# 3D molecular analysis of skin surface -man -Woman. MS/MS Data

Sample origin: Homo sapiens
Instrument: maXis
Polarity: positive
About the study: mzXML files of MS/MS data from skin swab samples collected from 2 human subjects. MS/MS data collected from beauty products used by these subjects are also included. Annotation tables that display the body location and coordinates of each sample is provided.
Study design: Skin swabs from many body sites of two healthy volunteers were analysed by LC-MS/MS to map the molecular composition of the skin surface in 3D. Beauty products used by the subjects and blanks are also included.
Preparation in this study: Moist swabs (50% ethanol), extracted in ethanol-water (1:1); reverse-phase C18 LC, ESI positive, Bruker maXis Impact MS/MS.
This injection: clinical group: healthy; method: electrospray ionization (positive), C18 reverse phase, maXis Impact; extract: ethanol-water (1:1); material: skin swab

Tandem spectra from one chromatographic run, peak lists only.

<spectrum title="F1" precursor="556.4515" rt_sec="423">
<peak_mz>75.938 97.951 133.090 142.937 161.129 173.094 191.100 243.155 261.109 265.145 271.240 284.175 301.272 302.267 327.199 353.215 372.231 393.249 393.300 419.221 421.342 447.348 453.342 472.249 496.387 507.077 513.363 519.823 520.340 525.342 539.421 540.439 540.490 541.416 548.120 553.847</peak_mz>
<int>65 89 76 52 57 59 57 76 73 52 71 57 52 73 75 59 57 68 62 76 60 75 51 56 52 79 63 73 100 56 97 67 70 67 60 70</int>
</spectrum>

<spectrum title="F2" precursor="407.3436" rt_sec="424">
<peak_mz>89.060 99.111 113.132 133.087 134.089 135.100 136.918 150.910 159.861 169.199 177.110 178.111 190.097 195.125 213.210 221.136 239.148 240.146 241.151 242.984 257.246 258.175 258.252 282.758 289.749 297.237 299.217 300.061 301.275 313.178 363.310 365.173 366.193 371.250</peak_mz>
<int>15 9 14 50 20 10 14 11 12 10 37 16 18 23 19 21 100 15 11 11 33 15 12 10 14 31 10 14 15 17 15 11 13 15</int>
</spectrum>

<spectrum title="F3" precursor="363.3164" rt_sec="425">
<peak_mz>126.837 132.073 133.083 151.101 195.030 195.126 196.130 204.857 213.218 217.795 226.945 240.262 245.806 246.150 258.956 277.008 281.243 282.245 282.290 287.240 297.231 301.096 301.272 302.704 302.836 311.188 318.854 322.239 346.129 361.369</peak_mz>
<int>12 18 53 27 8 100 28 25 31 15 20 21 20 32 29 23 88 25 11 26 18 22 30 11 11 30 22 27 26 33</int>
</spectrum>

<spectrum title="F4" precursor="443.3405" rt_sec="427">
<peak_mz>88.041 107.051 112.090 113.028 118.068 143.064 180.173 226.948 227.056 241.160 242.963 248.068 254.962 273.096 281.261 299.248 310.293 325.306 326.303 329.186 359.819 362.194 363.688 369.354 383.167 383.276 385.182 388.688 397.194 400.314 424.323 426.342 432.252 441.132 441.317 441.730</peak_mz>
<int>40 58 65 47 38 50 58 50 38 42 67 36 64 60 49 75 36 61 56 60 85 44 42 50 62 50 49 42 47 49 47 83 47 65 100 36</int>
</spectrum>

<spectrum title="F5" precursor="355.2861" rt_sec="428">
<peak_mz>127.091 129.089 131.084 145.101 170.099 172.012 190.045 191.144 197.224 252.005 252.976 253.147 257.038 258.195 261.902 262.950 263.734 266.330 276.279 288.909 295.274 309.323 311.255 313.178 313.290 314.007 314.321 325.319 331.146 331.302 332.306 340.336 350.312 352.651 353.187 353.287</peak_mz>
<int>42 41 47 38 46 45 28 26 49 50 43 38 36 40 53 36 52 29 43 27 47 48 30 39 51 26 40 43 28 79 76 40 56 30 100 33</int>
</spectrum>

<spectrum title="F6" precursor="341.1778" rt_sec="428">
<peak_mz>99.045 105.028 109.978 163.073 164.071 185.025 195.990 213.045 271.136 281.267 293.249 299.275 316.013 318.154 321.239 323.280 337.201 339.231 339.241 339.255 339.342</peak_mz>
<int>69 74 44 100 83 67 28 50 69 57 67 85 57 83 74 76 56 50 59 83 63</int>
</spectrum>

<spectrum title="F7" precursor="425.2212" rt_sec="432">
<peak_mz>116.998 184.930 209.127 240.154 245.226 251.203 263.069 297.086 297.371 310.963 312.260 340.112 342.097 342.326 355.178 365.135 365.190 366.246 366.403 367.189 377.202 382.236 383.198 385.174 386.040 386.180 386.220 386.869 393.332 398.341 407.374 409.264 409.292 422.345 423.332</peak_mz>
<int>29 37 32 29 27 31 27 35 37 41 28 40 27 32 29 29 35 33 36 32 35 30 27 100 26 51 31 27 35 29 26 32 27 29 30</int>
</spectrum>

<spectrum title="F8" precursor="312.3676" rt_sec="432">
<peak_mz>104.079 108.868 123.110 126.163 149.058 150.124 200.133 219.888 221.147 221.272 248.068 261.180 291.897 292.108 293.126 293.341 295.257 304.962 309.281 310.703</peak_mz>
<int>86 36 80 100 58 28 88 28 94 56 58 58 64 80 90 66 96 28 84 74</int>
</spectrum>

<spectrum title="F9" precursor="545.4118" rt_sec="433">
<peak_mz>151.108 197.982 218.145 219.130 233.179 245.139 275.057 283.177 293.194 308.889 311.292 335.211 341.056 348.217 354.271 355.276 371.215 383.225 391.684 406.334 439.294 461.289 479.213 479.252 489.370 493.363 502.231 507.365 523.957 528.170 529.378 542.348 543.252 543.285 543.327 543.378</peak_mz>
<int>70 46 38 70 43 75 80 71 52 66 100 64 64 66 71 57 61 57 70 68 62 55 45 62 66 45 54 77 62 59 75 87 68 73 62 62</int>
</spectrum>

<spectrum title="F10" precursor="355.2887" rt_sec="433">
<peak_mz>99.061 122.861 158.102 177.129 184.197 202.041 203.044 229.182 263.239 283.717 288.917 295.279 296.294 311.297 313.182 313.290 313.316 331.303 332.307 353.164</peak_mz>
<int>40 46 36 53 37 40 38 25 36 40 42 43 13 21 36 77 38 100 28 38</int>
</spectrum>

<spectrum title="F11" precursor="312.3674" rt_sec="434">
<peak_mz>77.070 126.137 149.059 185.022 188.867 200.996 203.101 231.017 234.202 241.161 246.994 250.000 255.786 259.707 277.247 290.159 293.209 299.152 312.363</peak_mz>
<int>6 11 9 5 5 4 5 5 7 10 8 5 2 9 7 8 4 11 100</int>
</spectrum>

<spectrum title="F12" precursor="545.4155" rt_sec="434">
<peak_mz>77.035 140.995 158.052 219.171 235.095 240.179 257.102 270.275 280.044 295.158 339.240 340.271 347.227 349.229 353.276 385.161 385.329 393.728 424.906 435.295 457.216 482.151 483.130 483.445 487.370 489.323 499.328 509.363 515.355 519.770 527.389 543.509</peak_mz>
<int>10 64 58 19 76 51 53 86 56 59 61 63 44 54 64 75 49 100 66 58 68 46 53 19 37 56 78 46 53 81 53 46</int>
</spectrum>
